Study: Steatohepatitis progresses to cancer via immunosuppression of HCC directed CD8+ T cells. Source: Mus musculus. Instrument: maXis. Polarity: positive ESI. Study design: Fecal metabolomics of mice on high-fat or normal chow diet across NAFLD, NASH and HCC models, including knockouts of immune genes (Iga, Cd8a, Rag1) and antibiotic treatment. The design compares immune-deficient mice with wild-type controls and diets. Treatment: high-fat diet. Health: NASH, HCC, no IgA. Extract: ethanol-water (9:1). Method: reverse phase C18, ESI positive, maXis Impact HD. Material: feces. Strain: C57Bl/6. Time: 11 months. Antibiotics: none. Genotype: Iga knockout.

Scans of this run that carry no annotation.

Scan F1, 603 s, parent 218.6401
strong (>30%): 149.0091 207.1322 217.1055
medium (5-30%): 95.0821 98.1059 105.0415 109.1026 111.1116 130.9982 143.0693 149.1264 161.0608 167.0243 168.0173 173.0879 187.0343 196.1758 198.1284 201.1066 203.0914 207.0867 216.1365
weak (<5%): 98.9747

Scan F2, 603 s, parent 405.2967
strong (>30%): 171.1371 405.2982
medium (5-30%): 155.0090 172.1386 403.2839
weak (<5%): 83.0803 93.0679 107.0835 121.0989 125.0931 126.0639 138.0399 165.0873 177.0059 179.0849 184.9816 185.1329 214.0920 233.0371 245.0324 245.1691 255.1357 336.2937 337.1760 339.2307 353.1982 355.2026 357.2896 367.1495 367.2726 371.2914 376.2781 385.2631 386.2507 396.7363 403.3409

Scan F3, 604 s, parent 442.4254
strong (>30%): 300.2895 442.4278
medium (5-30%): 186.1824 270.2779 282.2788
weak (<5%): 86.1023 90.9745 109.0981 119.0879 126.0942 129.1245 135.1106 149.1319 158.1303 178.1647 188.0729 252.2692 254.2792 279.1782 283.2801 291.1935 301.2917 302.2953 327.2936 344.2763 357.1754 357.2184 397.2240 406.4022 410.3960 411.3566 424.2993 424.4177 425.3182 440.2194 440.2795

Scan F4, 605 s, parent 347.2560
strong (>30%): 347.2563
medium (5-30%): 253.2532 327.2906 345.2366
weak (<5%): 81.0653 82.0700 85.0991 95.0809 96.0841 97.0986 109.0976 123.1140 127.1116 135.1181 158.0928 174.1568 186.1193 213.1826 229.1826 235.2388 244.1628 254.2418 271.1222 271.2632 276.0638 282.2799 292.2020 301.2084 305.2408 311.3047 313.2806 328.2977 331.2933 338.2317 339.2137 345.2949

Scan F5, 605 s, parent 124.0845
strong (>30%): 124.0846
weak (<5%): 107.0563

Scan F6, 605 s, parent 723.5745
strong (>30%): 379.2815
medium (5-30%): 365.2677 367.2811 380.2884
weak (<5%): 184.0731 340.2227 363.7628 366.2664 369.2409 370.2653 376.2728 377.2616 381.2887 541.4175 541.9060 547.4367 548.4206 549.4130 554.4205 720.5085 721.4388 721.5173

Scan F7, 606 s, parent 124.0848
strong (>30%): 124.0845
medium (5-30%): 107.0616
weak (<5%): 97.0226

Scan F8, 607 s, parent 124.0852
strong (>30%): 124.0850
medium (5-30%): 83.0587 115.9570

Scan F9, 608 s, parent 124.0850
strong (>30%): 124.0839
medium (5-30%): 84.9554

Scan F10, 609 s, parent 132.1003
strong (>30%): 86.0939 132.1005
medium (5-30%): 87.0968 118.0235 121.9674
weak (<5%): 98.9782 115.9617 120.9603 123.9605

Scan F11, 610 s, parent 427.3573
strong (>30%): 165.0893 427.3586
medium (5-30%): 83.0819 97.0933 137.0914 149.0950 175.1127 177.0917 189.0881 191.1096 205.1196 301.2118 359.2903 425.2908
weak (<5%): 101.0712 109.0983 120.0823 138.0978 139.0754 166.0852 179.1048 203.1055 203.1384 217.1221 220.1409 231.1373 233.1519 233.1923 300.9597 315.1990 330.9581 339.2174 371.2988 407.3340 407.3681 425.2267

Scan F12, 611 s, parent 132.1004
strong (>30%): 86.0933 132.1005
medium (5-30%): 111.0174 113.9615 121.9642
weak (<5%): 87.0959 100.0073 117.9537 121.9448 123.9622
